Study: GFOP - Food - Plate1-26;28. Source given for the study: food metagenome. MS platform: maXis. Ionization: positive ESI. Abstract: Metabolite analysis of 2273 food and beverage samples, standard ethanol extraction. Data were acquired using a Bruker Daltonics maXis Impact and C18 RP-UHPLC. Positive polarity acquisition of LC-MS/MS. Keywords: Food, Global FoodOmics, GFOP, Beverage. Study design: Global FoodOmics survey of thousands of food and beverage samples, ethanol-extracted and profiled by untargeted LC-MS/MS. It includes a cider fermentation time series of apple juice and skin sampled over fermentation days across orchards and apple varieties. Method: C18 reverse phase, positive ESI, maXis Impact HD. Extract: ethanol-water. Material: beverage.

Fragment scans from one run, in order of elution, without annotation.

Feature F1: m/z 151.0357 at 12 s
68.9836 23; 86.9931 61; 88.9909 14; 100.0247 20; 105.0044 100; 106.0050 18; 107.0010 14; 123.0138 50; 128.0195 58; 146.0294 22

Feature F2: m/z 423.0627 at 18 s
164.9186 9; 185.0416 15; 201.0068 5; 203.0525 59; 204.0572 6; 306.8568 6; 365.1065 100; 366.1104 12

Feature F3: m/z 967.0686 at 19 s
135.0033 5; 203.0535 11; 365.1047 22; 366.1106 7; 921.9154 7; 922.0148 100; 923.0048 23

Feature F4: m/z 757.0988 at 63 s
136.0741 11; 137.0766 5; 644.0115 100; 645.0114 17

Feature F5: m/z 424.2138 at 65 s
84.9606 6; 188.0620 4; 198.0444 29; 216.0546 95; 217.0568 5; 234.0654 100; 235.0671 7; 311.1291 28; 312.1328 6; 329.1395 12

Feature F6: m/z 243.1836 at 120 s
81.0711 11; 84.0820 14; 95.0842 7; 101.0249 7; 102.0913 100; 103.0964 9; 123.1176 34; 124.1208 6; 128.1061 11

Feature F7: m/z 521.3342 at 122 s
102.0905 18; 184.1723 5; 302.1977 12; 485.3578 100; 486.3618 44; 487.3618 5

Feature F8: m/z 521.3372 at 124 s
102.0932 13; 302.1961 18; 485.3614 100; 486.3627 25; 487.3604 5

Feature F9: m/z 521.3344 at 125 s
102.0919 16; 123.1168 4; 302.1907 8; 485.3610 100; 486.3622 23; 487.3606 4

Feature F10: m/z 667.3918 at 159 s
102.0913 4; 316.2146 100; 317.2150 15; 540.0072 4; 622.0276 39; 623.0324 7

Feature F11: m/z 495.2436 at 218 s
437.2389 13; 495.2421 100

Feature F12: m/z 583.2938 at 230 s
523.2651 4; 525.2781 4; 581.3187 22; 583.2928 100

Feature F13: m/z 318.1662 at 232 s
135.0818 100; 150.0604 93

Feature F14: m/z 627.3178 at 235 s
479.9898 3; 542.0084 3; 560.0320 2; 569.3170 3; 624.0324 29; 625.0333 4; 627.3198 100

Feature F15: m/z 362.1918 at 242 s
89.0604 34; 359.6845 28; 362.1914 100

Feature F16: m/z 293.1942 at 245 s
72.0813 21; 175.0639 10; 194.0836 12; 202.1279 10; 207.0911 10; 212.0963 36; 230.1075 100; 248.1175 88; 249.1206 9; 257.1194 15

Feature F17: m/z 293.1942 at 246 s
72.0820 18; 175.0657 10; 193.0731 9; 194.0874 12; 202.1294 8; 207.0918 9; 212.0962 20; 230.1067 82; 248.1176 100; 257.1195 11

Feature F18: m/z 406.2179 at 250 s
133.0872 9; 177.1114 5; 233.0804 6; 381.1951 4; 403.7139 13; 404.2102 4; 406.2173 100

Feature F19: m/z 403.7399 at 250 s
89.0603 80; 133.0880 100; 177.1166 52; 207.0528 56; 218.0971 43; 221.1365 42; 227.1060 43; 233.0781 61; 251.0804 85; 277.0943 73

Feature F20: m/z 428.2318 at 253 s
89.0623 5; 133.0855 8; 177.1134 4; 233.0683 3; 251.0829 3; 403.2156 3; 425.2189 12; 425.7201 11; 426.2269 5; 428.2319 100

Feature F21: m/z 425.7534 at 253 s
89.0603 92; 103.0384 26; 133.0873 100; 146.0950 27; 177.1126 73; 207.0553 52; 218.1010 32; 251.0834 36; 262.1231 32; 403.2091 28

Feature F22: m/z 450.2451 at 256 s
89.0637 4; 133.0844 10; 144.0765 6; 177.1138 8; 240.1129 3; 303.1094 4; 447.2332 17; 447.7357 13; 448.2372 4; 450.2445 100

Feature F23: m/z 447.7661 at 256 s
89.0599 80; 133.0856 100; 144.0744 34; 178.1172 26; 207.0543 33; 240.1055 30; 311.1497 44; 425.2223 42

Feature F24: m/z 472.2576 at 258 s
89.0603 5; 133.0876 7; 144.0779 3; 177.1148 4; 240.1152 1; 447.2323 2; 469.2496 15; 469.7502 8; 470.2487 4; 472.2564 100

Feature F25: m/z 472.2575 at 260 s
80.0549 7; 87.0454 7; 89.0608 26; 102.0682 7; 133.0854 35; 177.1126 17; 251.0860 7; 385.0472 9; 469.2500 16; 472.2556 100

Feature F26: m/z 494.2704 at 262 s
89.0608 6; 133.0859 8; 144.0764 3; 166.0892 4; 177.1120 4; 333.0619 3; 491.2617 9; 491.7710 5; 492.2656 3; 494.2708 100

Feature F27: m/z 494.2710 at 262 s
89.0616 12; 102.0656 7; 124.0827 5; 133.0850 25; 144.0777 11; 177.1133 8; 333.0631 5; 491.2608 11; 491.7668 12; 494.2711 100

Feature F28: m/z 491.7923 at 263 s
89.0598 55; 102.0683 22; 124.0818 29; 133.0858 100; 177.1128 23; 188.1053 12; 333.0683 13

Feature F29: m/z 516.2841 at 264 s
89.0597 2; 102.0924 3; 133.0861 7; 144.0784 3; 177.1147 5; 221.1352 2; 277.0951 2; 513.2796 7; 513.7806 6; 516.2839 100

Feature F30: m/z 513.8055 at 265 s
89.0588 99; 133.0902 100; 144.0782 63; 146.0967 38; 177.1140 74

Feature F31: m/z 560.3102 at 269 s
89.0602 5; 133.0885 7; 144.0772 3; 177.1142 3; 557.2981 3; 557.8049 5; 558.3024 3; 560.3094 100

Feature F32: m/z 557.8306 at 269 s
89.0602 26; 133.0859 100; 177.1093 39; 188.1021 25; 556.2399 21

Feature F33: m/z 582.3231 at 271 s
89.0597 4; 133.0884 7; 144.0766 3; 166.0878 4; 177.1184 3; 579.3254 4; 582.3231 100

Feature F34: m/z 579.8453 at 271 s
89.0619 55; 133.0858 100; 144.0795 75; 166.0869 50; 177.1117 87

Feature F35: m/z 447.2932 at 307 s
133.0666 4; 149.0604 24; 150.0617 5; 447.2947 100

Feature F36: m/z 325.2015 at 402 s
111.0462 4; 125.0575 5; 153.0549 23; 163.1130 9; 181.1254 6; 191.1019 10; 209.1176 100; 210.1187 11; 219.1015 6; 237.1144 19

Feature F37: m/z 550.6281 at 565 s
298.3492 2; 550.6286 100

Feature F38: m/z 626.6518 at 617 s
190.9047 7; 476.9892 5; 477.9935 5; 478.9898 5; 541.0123 14; 542.0110 6; 622.0288 10; 623.0318 100; 624.0347 56; 625.0358 11

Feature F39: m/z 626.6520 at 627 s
190.9048 10; 191.9018 5; 477.0009 5; 540.0093 5; 541.0052 13; 542.0032 4; 623.0298 100; 623.3709 4; 624.0347 68; 625.0378 8

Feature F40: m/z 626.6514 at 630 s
190.9029 9; 478.9975 5; 540.0079 7; 541.0067 15; 542.0085 9; 559.0185 12; 622.0275 6; 623.0327 100; 624.0364 83; 625.0281 6

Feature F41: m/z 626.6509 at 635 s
190.9043 5; 208.9103 5; 331.9545 5; 394.9676 5; 541.0129 27; 542.0133 14; 622.0300 5; 623.0314 100; 624.0333 64; 625.0382 12

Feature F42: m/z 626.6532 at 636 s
190.8991 6; 456.9959 4; 478.9922 9; 541.0104 18; 542.0151 5; 622.0109 5; 622.9644 5; 623.0325 100; 624.0369 62; 625.0392 11

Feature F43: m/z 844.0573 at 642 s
190.8980 6; 844.0568 100

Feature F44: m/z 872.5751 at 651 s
87.0449 3; 190.8996 5; 533.3347 4; 591.3856 5; 870.6228 3; 872.5759 100

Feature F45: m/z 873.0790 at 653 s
190.9053 5; 417.2446 5; 870.6307 7; 871.1201 8; 873.0771 100

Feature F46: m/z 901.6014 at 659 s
87.0421 5; 307.2702 7; 475.2836 5; 591.3671 5; 899.1400 5; 899.6309 4; 901.5961 100

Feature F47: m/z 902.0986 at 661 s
184.0770 2; 307.2650 4; 417.2419 2; 902.0974 100

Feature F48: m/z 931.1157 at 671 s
200.1217 3; 258.1626 5; 417.2470 3; 533.3362 3; 649.4144 5; 707.4609 3; 928.6475 3; 929.1667 4; 931.1166 100

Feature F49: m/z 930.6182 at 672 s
307.2613 3; 399.2339 3; 533.3147 3; 707.4437 4; 930.6179 100

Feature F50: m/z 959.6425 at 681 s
649.4123 4; 957.1593 5; 957.6633 4; 959.6370 100

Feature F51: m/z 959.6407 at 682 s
307.2645 5; 417.2462 4; 533.3315 3; 649.4085 5; 707.4595 3; 765.5024 4; 955.9815 4; 957.1544 5; 957.6655 5; 959.6362 100

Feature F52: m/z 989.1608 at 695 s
307.2640 7; 533.3231 4; 707.4478 4; 986.1831 6; 986.6852 7; 987.6594 5; 989.1633 100

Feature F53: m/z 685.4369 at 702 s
683.4316 4; 685.4330 100

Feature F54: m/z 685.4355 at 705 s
685.4355 100

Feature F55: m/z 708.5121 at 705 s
495.2677 64; 496.2710 36; 551.3271 100; 552.3300 38; 553.3352 9; 607.3915 94; 608.3934 53; 663.4522 94; 664.4553 49; 665.4602 13

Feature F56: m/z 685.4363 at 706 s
685.4357 100

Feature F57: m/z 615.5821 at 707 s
615.4705 5; 615.5798 100

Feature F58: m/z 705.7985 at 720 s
452.2809 6; 533.3293 6; 551.3248 5; 607.3937 4; 663.4645 6; 690.1304 7; 705.7994 100

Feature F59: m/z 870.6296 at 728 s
867.8214 10; 868.8058 9; 868.9407 7; 869.1152 7; 870.6313 100

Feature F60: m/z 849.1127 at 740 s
307.2659 8; 849.1169 100

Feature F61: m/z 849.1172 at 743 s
497.3456 6; 847.0503 5; 847.6068 6; 849.1193 100

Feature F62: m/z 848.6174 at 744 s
307.2654 9; 497.3482 4; 844.5170 5; 848.6169 100
